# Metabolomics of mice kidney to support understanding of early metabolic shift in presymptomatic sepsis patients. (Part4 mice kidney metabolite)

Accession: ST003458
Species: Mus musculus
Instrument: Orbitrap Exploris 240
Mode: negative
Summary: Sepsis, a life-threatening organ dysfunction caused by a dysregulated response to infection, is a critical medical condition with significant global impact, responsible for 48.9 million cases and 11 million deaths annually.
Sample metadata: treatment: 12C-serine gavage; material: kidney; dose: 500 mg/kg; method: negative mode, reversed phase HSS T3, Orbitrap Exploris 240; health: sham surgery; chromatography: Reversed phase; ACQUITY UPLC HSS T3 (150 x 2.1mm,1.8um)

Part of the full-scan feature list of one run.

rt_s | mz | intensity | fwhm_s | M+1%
251 | 255.960 | 9.3e4 | 4 | -
251 | 608.121 | 9.3e4 | 4 | 36
251 | 377.089 | 9.3e4 | 5 | -
251 | 387.943 | 8.6e4 | 5 | 23
251 | 363.107 | 8.1e4 | 5 | -
251 | 89.941 | 8.1e4 | 5 | -
251 | 373.076 | 8.0e4 | 5 | -
251 | 349.867 | 7.2e4 | 7 | -
251 | 519.038 | 6.5e4 | 3 | 53
251 | 257.957 | 6.1e4 | 4 | -
251 | 288.995 | 6.1e4 | 4 | -
251 | 314.114 | 6.0e4 | 3 | -
251 | 229.024 | 5.9e4 | 4 | -
251 | 481.165 | 5.6e4 | 3 | -
251 | 507.037 | 5.6e4 | 5 | -
251 | 232.028 | 5.2e4 | 5 | -
251 | 508.184 | 4.8e4 | 3 | -
251 | 273.030 | 4.7e4 | 5 | -
251 | 219.983 | 4.6e4 | 4 | -
251 | 213.010 | 4.5e4 | 5 | -
252 | 220.991 | 3.0e5 | 5 | 5
252 | 852.300 | 1.2e5 | 3 | 43
252 | 681.971 | 1.2e5 | 5 | 36
252 | 377.151 | 1.0e5 | 4 | -
252 | 87.925 | 8.5e4 | 7 | -
252 | 576.283 | 8.1e4 | 3 | -
252 | 421.948 | 8.0e4 | 5 | -
252 | 464.063 | 7.8e4 | 6 | 19
252 | 317.021 | 7.3e4 | 5 | -
252 | 523.032 | 7.1e4 | 5 | 31
252 | 319.036 | 7.0e4 | 5 | -
252 | 130.087 | 6.4e4 | 5 | -
252 | 396.076 | 5.8e4 | 4 | -
252 | 333.976 | 5.2e4 | 5 | -
252 | 248.023 | 5.1e4 | 5 | -
252 | 489.199 | 4.7e4 | 3 | -
252 | 219.081 | 1.5e5 | 4 | -
252 | 317.998 | 8.1e4 | 4 | -
252 | 403.087 | 7.5e4 | 3 | -
252 | 299.007 | 7.3e4 | 6 | -
253 | 254.952 | 1.4e5 | 7 | -
253 | 332.968 | 1.1e5 | 8 | -
253 | 126.881 | 1.1e5 | 7 | -
253 | 170.871 | 9.7e4 | 29 | -
253 | 256.949 | 8.5e4 | 7 | -
253 | 307.969 | 7.4e4 | 4 | -
253 | 128.878 | 7.0e4 | 7 | -
253 | 290.929 | 6.1e4 | 7 | -
253 | 172.868 | 5.9e4 | 7 | -
254 | 160.842 | 1.9e5 | 7 | -
254 | 162.839 | 1.8e5 | 7 | -
254 | 336.859 | 1.2e5 | 95 | -
254 | 136.910 | 1.1e5 | 31 | -
254 | 164.836 | 6.3e4 | 7 | -
254 | 235.076 | 6.3e4 | 5 | -
254 | 292.926 | 5.6e4 | 7 | -
254 | 187.861 | 4.8e4 | 5 | -
255 | 223.902 | 8.5e4 | 11 | -
255 | 341.984 | 6.9e4 | 3 | -
255 | 220.909 | 4.7e4 | 10 | -
256 | 303.913 | 1.1e5 | 10 | -
256 | 248.904 | 9.9e4 | 10 | -
256 | 365.043 | 7.5e4 | 3 | 29
256 | 362.042 | 6.7e4 | 4 | -
256 | 352.013 | 6.1e4 | 5 | -
256 | 302.951 | 5.1e4 | 5 | -
256 | 305.901 | 4.7e4 | 4 | -
257 | 234.956 | 3.4e5 | 3 | -
257 | 274.973 | 3.2e5 | 3 | -
257 | 279.954 | 3.1e5 | 3 | 6
257 | 233.931 | 2.0e5 | 89 | -
257 | 239.903 | 1.9e5 | 9 | -
257 | 325.959 | 1.7e5 | 3 | 8
257 | 130.051 | 1.7e5 | 3 | -
257 | 136.028 | 1.3e5 | 3 | -
257 | 264.945 | 1.1e5 | 4 | -
257 | 263.959 | 8.8e4 | 3 | -
257 | 275.919 | 7.9e4 | 10 | -
257 | 360.062 | 7.5e4 | 3 | -
257 | 269.925 | 7.3e4 | 3 | -
257 | 470.920 | 7.1e4 | 3 | -
257 | 315.930 | 6.9e4 | 3 | -
257 | 275.959 | 6.2e4 | 3 | -
257 | 236.956 | 6.1e4 | 3 | -
257 | 190.966 | 5.7e4 | 3 | -
257 | 242.964 | 5.4e4 | 3 | -
257 | 92.025 | 5.2e4 | 3 | -
257 | 320.979 | 5.1e4 | 3 | -
257 | 88.040 | 5.0e4 | 4 | -
257 | 397.889 | 4.7e4 | 4 | -
257 | 310.950 | 4.5e4 | 3 | -
257 | 217.953 | 4.5e4 | 4 | -
257 | 516.925 | 8.6e4 | 3 | -
257 | 380.886 | 6.4e4 | 5 | -
257 | 606.958 | 6.0e4 | 3 | -
257 | 302.942 | 4.9e4 | 5 | -
257 | 75.009 | 4.6e4 | 188 | -
258 | 232.988 | 5.0e4 | 3 | -
259 | 241.884 | 2.9e5 | 3 | -
259 | 251.913 | 2.3e5 | 4 | -
259 | 261.942 | 1.9e5 | 4 | -
259 | 243.881 | 1.7e5 | 3 | 9
259 | 286.189 | 1.7e5 | 3 | 9
259 | 73.030 | 1.5e5 | 4 | -
259 | 253.910 | 7.2e4 | 4 | -
259 | 175.025 | 6.5e4 | 3 | -
259 | 234.927 | 5.2e4 | 6 | -
259 | 277.861 | 4.5e4 | 3 | -
260 | 321.128 | 1.2e5 | 3 | -
261 | 219.863 | 1.1e5 | 5 | -
261 | 148.879 | 7.0e4 | 6 | -
261 | 213.873 | 6.3e4 | 6 | -
261 | 252.916 | 4.8e4 | 6 | -
261 | 169.907 | 4.6e4 | 6 | -
261 | 219.845 | 2.1e5 | 6 | -
261 | 229.874 | 1.8e5 | 10 | -
261 | 192.981 | 1.7e5 | 4 | -
261 | 161.850 | 1.5e5 | 5 | -
261 | 221.842 | 1.4e5 | 6 | -
261 | 163.847 | 1.4e5 | 4 | -
261 | 209.834 | 1.2e5 | 4 | -
261 | 238.875 | 1.1e5 | 5 | -
261 | 197.808 | 1.1e5 | 5 | -
261 | 293.885 | 9.5e4 | 6 | -
261 | 255.822 | 9.3e4 | 5 | -
261 | 187.874 | 9.3e4 | 5 | -
261 | 195.811 | 9.0e4 | 4 | -
261 | 129.867 | 8.8e4 | 5 | -
261 | 352.101 | 7.6e4 | 3 | -
261 | 183.848 | 6.9e4 | 6 | -
261 | 228.846 | 6.7e4 | 4 | -
261 | 189.870 | 6.3e4 | 6 | -
261 | 231.871 | 6.3e4 | 10 | -
261 | 265.890 | 6.1e4 | 5 | -
261 | 123.878 | 5.7e4 | 5 | -
261 | 199.805 | 5.0e4 | 5 | -
261 | 242.887 | 5.0e4 | 5 | 22
261 | 265.851 | 4.7e4 | 5 | -
261 | 165.844 | 4.5e4 | 4 | -
262 | 257.819 | 9.5e4 | 6 | -
262 | 283.856 | 5.8e4 | 4 | -
262 | 253.965 | 5.4e4 | 6 | -
262 | 187.861 | 4.7e4 | 6 | -
262 | 211.918 | 4.7e4 | 6 | -
263 | 137.036 | 2.7e5 | 4 | -
263 | 292.922 | 4.7e4 | 3 | -
263 | 302.951 | 4.7e4 | 3 | -
263 | 341.984 | 1.0e5 | 3 | 14
263 | 244.130 | 8.9e4 | 4 | -
263 | 362.042 | 8.7e4 | 3 | -
263 | 352.013 | 6.8e4 | 3 | -
264 | 267.099 | 2.3e5 | 2 | -
264 | 483.928 | 2.2e5 | 4 | -
264 | 506.063 | 2.0e5 | 2 | -
264 | 460.057 | 1.7e5 | 2 | -
264 | 232.931 | 1.7e5 | 4 | -
264 | 262.087 | 1.7e5 | 4 | -
264 | 118.993 | 1.6e5 | 61 | -
264 | 188.941 | 1.2e5 | 4 | 19
264 | 187.109 | 1.2e5 | 3 | -
264 | 367.000 | 9.5e4 | 4 | -
264 | 370.994 | 9.2e4 | 4 | -
264 | 191.020 | 9.0e4 | 13 | -
264 | 175.942 | 8.5e4 | 4 | -
264 | 229.937 | 8.3e4 | 4 | -
264 | 299.919 | 7.8e4 | 6 | -
264 | 185.947 | 7.2e4 | 4 | -
264 | 262.989 | 7.0e4 | 2 | -
264 | 143.952 | 7.0e4 | 4 | -
264 | 437.922 | 6.6e4 | 3 | -
264 | 157.931 | 6.1e4 | 4 | -
265 | 325.997 | 2.9e5 | 4 | 13
265 | 461.065 | 1.8e5 | 3 | 23
265 | 305.939 | 1.7e5 | 3 | -
265 | 315.968 | 1.2e5 | 4 | -
265 | 307.936 | 1.0e5 | 3 | -
265 | 314.960 | 8.1e4 | 4 | -
265 | 334.005 | 7.2e4 | 4 | -
265 | 288.120 | 7.1e4 | 4 | -
265 | 349.867 | 5.4e4 | 15 | -
265 | 425.922 | 5.4e4 | 4 | -
265 | 280.999 | 4.9e4 | 3 | -
266 | 336.168 | 8.6e4 | 3 | -
266 | 302.136 | 7.5e4 | 3 | -
266 | 342.905 | 5.2e4 | 5 | -
266 | 360.966 | 5.1e4 | 4 | -
266 | 340.908 | 4.6e4 | 5 | -
266 | 350.937 | 5.8e4 | 5 | -
267 | 205.065 | 1.3e5 | 3 | -
267 | 231.098 | 1.1e5 | 3 | -
267 | 213.088 | 6.7e4 | 3 | -
268 | 219.081 | 2.6e5 | 3 | -
268 | 134.865 | 1.9e5 | 7 | -
268 | 136.910 | 1.1e5 | 8 | -
268 | 343.210 | 7.7e4 | 3 | -
268 | 364.003 | 5.8e4 | 2 | -
268 | 185.845 | 5.7e4 | 7 | -
268 | 343.945 | 5.4e4 | 4 | -
268 | 353.974 | 5.1e4 | 3 | -
268 | 132.868 | 2.5e5 | 7 | -
